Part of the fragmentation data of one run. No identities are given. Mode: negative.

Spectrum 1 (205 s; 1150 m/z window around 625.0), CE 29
78.96 196
80.97 156
149.00 97
242.98 165
355.17 380
385.18 999
386.18 145
447.14 834
448.14 119
449.15 604

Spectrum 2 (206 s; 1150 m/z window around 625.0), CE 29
78.96 50
149.00 52
244.04 105
283.06 40
299.09 299
385.18 91
390.24 77
447.13 999
448.14 145
449.15 70

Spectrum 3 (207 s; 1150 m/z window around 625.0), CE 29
96.96 224
205.16 195
229.16 406
244.04 360
295.24 257
299.10 999
313.26 270
390.24 641
391.24 186
447.13 489

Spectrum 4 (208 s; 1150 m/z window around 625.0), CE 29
189.13 85
205.16 999
206.16 130
221.15 73
233.15 111
283.11 72
295.24 100
313.26 98
390.24 181
391.24 62

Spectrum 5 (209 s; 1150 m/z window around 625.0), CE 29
96.96 197
115.92 122
183.01 151
205.16 999
206.16 131
233.19 124
295.25 216
297.18 290
313.26 275
390.24 341

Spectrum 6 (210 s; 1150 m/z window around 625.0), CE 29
96.96 995
115.92 308
153.00 336
183.01 606
205.16 999
233.16 357
233.19 287
295.25 665
313.26 820
390.24 885

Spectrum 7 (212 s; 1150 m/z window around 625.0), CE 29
96.96 488
115.92 341
153.00 534
183.01 418
205.16 390
283.26 276
295.24 802
313.26 999
314.26 258
390.24 516

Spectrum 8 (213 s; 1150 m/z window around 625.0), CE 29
96.96 500
115.92 299
153.00 586
183.01 269
183.01 325
205.16 530
295.24 702
296.25 257
313.26 999
390.24 289

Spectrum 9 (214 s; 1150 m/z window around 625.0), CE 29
96.96 474
115.92 346
153.00 570
183.01 406
283.26 275
283.27 269
295.25 999
313.26 993
314.26 277
390.24 297

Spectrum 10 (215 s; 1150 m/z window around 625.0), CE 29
79.96 227
153.00 279
183.01 186
205.16 218
269.08 990
270.09 392
285.11 999
286.12 157
295.24 360
313.26 437

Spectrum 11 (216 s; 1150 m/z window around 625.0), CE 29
79.96 498
96.96 327
153.00 727
183.01 307
269.08 724
270.09 301
285.12 805
295.24 813
313.26 999
320.19 299

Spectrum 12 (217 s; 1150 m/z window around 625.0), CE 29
96.96 350
115.92 243
153.00 478
183.01 303
194.99 315
245.19 409
295.25 767
296.25 238
313.26 999
314.26 239

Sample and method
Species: Mus musculus
Mass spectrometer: Waters Xevo-G2-XS
Study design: Metabolomics comparison of resident thymic macrophages with peritoneal cavity macrophages from mice. The study asks which metabolic pathways, notably the pentose phosphate pathway, characterise thymic macrophages. Three biological replicates per cell type were measured in triplicate injections.
Sample: method: reversed phase C18, negative mode, Xevo G2-XS; material: macrophages; cell type: Thymic macropahge; biological repeat: 2; chromatography: Reversed phase; Acquity BEH C8 (100 x 2.1mm, 1.7um)
Title: Multiomics Analyses Reveal the Central Role of Pentose Phosphate Pathway in Resident Thymic Macrophages to Cope with Efferocytosis-Associated Stress
Repository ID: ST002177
